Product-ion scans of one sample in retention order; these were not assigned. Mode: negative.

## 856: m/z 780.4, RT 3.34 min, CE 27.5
383.3[58]
427.2[31]
436.5[20]
605.4[81]
631.1[69]
633.4[22]
669.5[33]
718.4[301]
719.4[100]
720.2[30]
736.5[999]
737.4[221]
749.5[39]
758.9[22]
761.1[44]
762.4[665]
763.4[209]
766.4[21]
770.7[24]

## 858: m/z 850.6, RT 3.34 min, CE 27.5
492.5[52]
620.4[999]
621.4[327]
704.4[110]
705.5[29]
738.2[30]
739.9[35]
740.8[30]
806.5[21]
817.9[28]
827.0[28]
831.7[53]
832.5[362]
833.4[234]
835.9[43]

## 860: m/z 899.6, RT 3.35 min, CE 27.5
495.5[33]
539.3[999]
540.3[318]
557.6[40]
598.7[79]
619.3[511]
620.3[145]
621.2[43]
637.2[971]
638.3[411]
751.1[36]
757.4[42]
765.8[83]
768.4[42]
769.3[106]
780.0[33]
781.2[36]
788.6[69]
803.3[60]
819.3[78]
823.0[67]
838.3[39]
854.4[53]
855.6[47]
856.4[35]
868.2[97]
869.1[102]
874.8[36]
875.9[106]
876.7[80]
878.5[97]
881.3[470]
882.1[391]
883.0[78]
890.3[380]
891.1[89]

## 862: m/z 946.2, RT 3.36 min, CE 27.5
539.3[100]
540.3[33]
561.2[342]
562.3[113]
597.3[49]
641.4[90]
642.3[56]
659.2[999]
660.3[363]
661.2[152]
666.4[36]
667.4[47]
671.6[94]
672.7[41]
677.4[61]
678.2[33]
694.4[46]
809.1[47]
818.4[44]
826.2[49]
829.4[466]
830.5[228]
833.2[50]
834.0[37]
846.5[32]
868.8[79]
893.1[55]
894.2[49]
915.6[79]
917.0[64]
923.7[41]
926.5[47]
927.5[38]
928.9[145]
934.5[44]
937.3[42]

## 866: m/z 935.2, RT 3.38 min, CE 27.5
539.2[999]
540.2[318]
541.3[44]
557.3[84]
558.3[21]
619.3[529]
620.3[177]
637.3[978]
638.2[299]
639.2[48]
857.9[70]
889.4[23]
904.2[63]
905.1[31]
917.3[495]
918.1[175]
926.1[373]

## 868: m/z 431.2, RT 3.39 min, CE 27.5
165.0[28]
166.2[23]
241.2[85]
242.2[27]
243.2[51]
258.1[35]
273.0[252]
274.2[32]
275.2[204]
276.1[21]
287.2[53]
290.0[83]
305.1[323]
306.3[74]
317.1[47]
319.2[707]
320.3[129]
334.2[31]
336.2[26]
349.2[999]
350.2[248]
351.1[857]
352.2[125]
355.3[100]
357.4[22]
386.3[45]
387.1[28]
412.3[159]
413.3[71]
414.1[27]
416.1[20]

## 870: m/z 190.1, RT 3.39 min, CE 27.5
145.8[26]
147.0[999]
148.0[87]
174.9[154]
190.0[466]

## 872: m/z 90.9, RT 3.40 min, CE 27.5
58.9[57]
70.9[106]
88.9[26]
91.1[999]

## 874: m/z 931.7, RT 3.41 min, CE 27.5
739.7[266]
740.4[61]
758.4[23]
775.7[116]
776.6[31]
790.7[22]
811.5[22]
820.7[999]
821.6[179]
841.2[31]
850.5[85]
886.2[31]
899.2[31]
901.0[33]
908.6[31]
909.4[22]
913.7[241]
914.5[409]
921.1[51]

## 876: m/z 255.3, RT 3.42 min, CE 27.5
124.0[62]
127.1[22]
152.8[26]
153.9[124]
193.1[881]
194.2[135]
210.1[48]
211.1[102]
222.1[22]
223.1[43]
225.0[20]
227.0[21]
237.2[999]
238.1[217]
255.2[48]

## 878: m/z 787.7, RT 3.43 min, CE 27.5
710.0[38]
728.4[64]
729.4[40]
769.6[130]
770.4[29]
778.7[999]
779.6[140]

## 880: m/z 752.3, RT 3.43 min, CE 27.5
632.5[28]
641.4[999]
736.7[71]

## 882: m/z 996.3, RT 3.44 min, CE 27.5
554.5[42]
664.4[34]
665.3[27]
790.7[40]
812.2[121]
821.2[55]
879.0[26]
881.9[40]
885.1[48]
887.6[32]
922.6[27]
935.9[29]
942.3[76]
943.5[71]
947.8[42]
951.3[280]
952.7[34]
955.5[101]
956.2[87]
957.2[229]
958.0[50]
963.0[72]
964.5[876]
965.1[657]
965.8[745]
966.6[482]
969.0[46]
972.3[999]
973.2[223]
974.1[173]
975.3[31]
977.7[804]
978.7[381]
979.7[46]
981.1[540]
986.8[131]

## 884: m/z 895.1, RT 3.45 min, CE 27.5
783.0[34]
788.1[21]
796.2[22]
835.3[36]
841.2[60]
850.1[256]
856.2[244]
857.0[21]
862.1[75]
865.1[847]
866.0[43]
871.3[999]
876.9[75]
877.6[31]
879.9[609]
880.5[391]

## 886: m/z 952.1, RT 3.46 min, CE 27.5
730.5[49]
844.4[32]
892.2[42]
898.1[48]
906.9[96]
907.6[108]
913.2[258]
914.0[41]
919.2[79]
920.0[31]
921.9[390]
922.6[435]
928.2[999]
929.0[112]
934.1[117]
935.0[30]
936.9[532]
937.5[281]

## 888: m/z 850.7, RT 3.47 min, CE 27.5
739.7[999]

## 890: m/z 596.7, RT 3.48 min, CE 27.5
566.6[149]
570.6[89]
576.6[999]
580.6[328]
586.5[622]

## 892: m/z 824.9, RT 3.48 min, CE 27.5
558.2[20]
561.1[26]
685.1[31]
696.3[26]
702.2[36]
709.1[62]
712.6[22]
713.5[193]
714.4[172]
715.7[35]
716.9[230]
717.9[70]
718.7[61]
723.1[34]
725.8[34]
726.8[45]
760.8[176]
761.9[22]
765.0[999]
765.9[35]
769.5[506]
770.2[23]
777.2[25]
781.2[45]
792.9[31]
794.2[46]
796.1[29]
802.1[31]
803.2[68]
804.7[48]
805.7[89]
806.5[28]
807.6[92]
811.5[145]
813.1[81]
815.1[61]

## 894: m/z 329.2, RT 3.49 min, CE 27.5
253.2[62]
254.2[53]
267.2[40]
271.2[999]
272.3[172]
285.1[44]
311.1[362]
312.2[54]

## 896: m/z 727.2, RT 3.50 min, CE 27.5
577.2[24]
607.0[98]
616.1[999]
616.9[119]
667.1[35]
689.2[33]
689.8[44]
703.2[21]
708.1[54]
710.1[40]
710.7[28]
711.6[121]
713.0[21]
715.6[46]
716.3[95]
717.0[24]

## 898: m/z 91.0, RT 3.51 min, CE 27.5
58.9[48]
71.0[90]
88.9[49]
91.0[999]

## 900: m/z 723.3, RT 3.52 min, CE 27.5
688.8[30]
689.7[26]
696.8[68]
703.2[97]
703.9[46]
707.9[999]
709.6[23]
711.8[37]
712.4[65]

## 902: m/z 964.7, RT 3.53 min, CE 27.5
666.8[26]
689.3[36]
702.1[36]
708.1[22]
717.0[121]
718.0[34]
937.8[92]
938.5[239]
943.6[999]
944.3[935]
946.2[32]
947.0[63]
948.8[34]
949.6[593]
950.4[485]
952.0[45]
952.7[235]

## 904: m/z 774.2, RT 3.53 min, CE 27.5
717.1[28]
726.0[43]
754.3[153]
758.6[999]
760.2[32]
761.2[29]
763.0[67]

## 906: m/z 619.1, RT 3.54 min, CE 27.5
477.8[64]
483.8[124]
603.1[228]
603.9[24]
606.1[39]
606.7[999]
610.1[159]

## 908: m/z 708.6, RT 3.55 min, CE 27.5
487.4[131]
617.4[21]
663.6[66]
669.7[58]
675.6[30]
676.4[22]
678.6[489]
679.5[44]
684.3[263]
685.0[305]
690.3[24]
691.0[36]
693.5[999]
694.4[90]
696.8[34]

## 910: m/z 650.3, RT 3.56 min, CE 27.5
241.5[59]
257.2[104]
260.3[49]
274.1[84]
277.9[42]
279.4[40]
331.2[200]
332.1[41]
335.2[184]
374.2[130]
388.2[845]
389.1[173]
392.2[999]
393.2[157]
425.6[38]
445.1[63]
446.2[166]
447.3[70]
464.3[91]
478.3[41]
482.2[162]
531.3[65]
535.3[44]
536.3[40]
539.3[72]
540.1[54]
549.3[63]
575.1[518]
576.3[102]
606.3[151]
607.2[111]
618.1[64]
631.5[147]
632.3[189]
633.4[117]
637.5[38]

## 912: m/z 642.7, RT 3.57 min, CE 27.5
372.4[21]
413.4[30]
429.4[27]
513.4[20]
522.8[275]
523.4[177]
532.0[999]
597.8[29]
608.7[23]
623.9[42]
629.0[29]
629.7[35]
633.1[201]
633.9[26]

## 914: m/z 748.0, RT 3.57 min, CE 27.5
462.3[27]
506.6[20]
516.6[81]
626.0[23]
667.0[68]
689.2[166]
690.2[42]
692.5[100]
698.9[94]
699.8[32]
703.6[866]
704.4[21]
708.3[108]
709.9[108]
711.3[61]
714.6[999]
720.1[21]
721.8[33]
728.1[140]
730.0[24]
732.3[540]
732.9[161]
737.0[331]

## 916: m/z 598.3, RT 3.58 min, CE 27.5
330.0[40]
459.1[26]
462.1[26]
472.2[119]
473.7[128]
506.9[105]
511.1[78]
516.9[657]
517.7[42]
553.4[136]
554.2[28]
555.5[34]
560.0[31]
562.7[460]
563.4[102]
564.5[48]
566.7[100]
567.8[152]
568.7[66]
571.3[654]
576.3[44]
580.1[24]
582.5[59]
585.9[999]
588.0[25]
589.3[390]
591.2[26]

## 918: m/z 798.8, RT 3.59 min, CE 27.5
660.4[21]
708.6[35]
749.8[55]
754.3[652]
760.7[91]
764.7[54]
765.3[999]
775.6[150]
778.9[48]
783.1[248]
783.8[104]
787.6[167]
788.2[34]

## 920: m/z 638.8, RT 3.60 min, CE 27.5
462.1[50]
472.1[121]
506.6[57]
507.4[22]
517.0[463]
542.1[20]
582.3[21]
599.9[82]
603.1[999]
604.1[122]
608.3[27]
612.1[599]
614.7[21]
618.2[118]
622.7[105]
623.7[33]
626.4[960]
627.1[140]
628.3[23]
629.8[224]

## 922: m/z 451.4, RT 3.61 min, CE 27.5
225.1[999]
226.2[117]
309.3[24]
333.3[29]
351.3[35]
367.2[145]
368.3[25]
433.4[563]
434.3[140]

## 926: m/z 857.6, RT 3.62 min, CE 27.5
746.6[999]
747.6[122]

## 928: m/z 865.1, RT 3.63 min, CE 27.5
383.2[68]
411.1[100]
454.3[163]
455.3[78]
485.3[41]
577.5[46]
606.0[42]
612.8[113]
613.6[164]
632.5[116]
641.2[999]
642.1[649]
643.5[115]
644.4[43]
672.9[37]
690.3[165]
698.9[42]
699.5[83]
700.2[48]
737.2[57]
764.9[125]
765.7[37]
772.6[44]
783.1[71]
791.8[84]
811.5[47]
827.7[100]
834.2[83]
844.0[37]
845.8[78]
846.7[57]
847.4[122]
848.1[40]
848.7[52]
856.2[554]
857.0[91]

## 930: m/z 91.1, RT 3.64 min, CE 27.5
59.0[52]
71.0[49]
89.1[57]
91.0[999]

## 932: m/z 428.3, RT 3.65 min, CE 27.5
145.1[26]
153.1[46]
227.1[103]
335.2[174]
336.3[54]
353.2[295]
354.3[139]
366.3[54]
367.3[23]
371.4[22]
384.3[246]
385.3[59]
392.3[30]
409.6[61]
410.2[999]
411.3[87]

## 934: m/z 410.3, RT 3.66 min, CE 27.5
127.9[336]
219.2[93]
263.1[605]
264.1[103]
281.1[594]
282.2[80]
329.2[34]
348.3[41]
366.2[36]
367.3[37]
374.1[32]
392.2[999]
393.3[183]

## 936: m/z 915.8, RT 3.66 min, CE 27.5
871.4[60]
872.4[47]
897.4[50]
898.2[107]
906.7[999]
907.5[175]
908.1[22]

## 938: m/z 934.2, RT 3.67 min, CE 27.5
480.3[24]
539.3[472]
540.3[163]
541.2[37]
557.3[38]
591.3[51]
592.3[54]
619.2[285]
620.1[98]
637.2[589]
638.3[171]
639.4[47]
646.4[50]
672.8[28]
681.6[212]
682.4[61]
701.1[45]
706.5[37]
709.3[123]
710.2[999]
711.1[205]
758.4[62]
759.5[46]
767.6[102]
823.8[24]
833.8[66]
856.4[45]
857.4[23]
865.7[23]
902.4[75]
903.1[76]
915.9[206]
917.0[174]
924.7[460]
925.4[114]
926.1[33]

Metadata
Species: Rattus norvegicus
Mass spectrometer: Thermo Q Exactive Orbitrap
Method: negative mode, reversed phase C18-PFP
Material: brain tissue
This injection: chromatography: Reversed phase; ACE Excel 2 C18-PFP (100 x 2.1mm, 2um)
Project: Cocaine administration and withdrawal
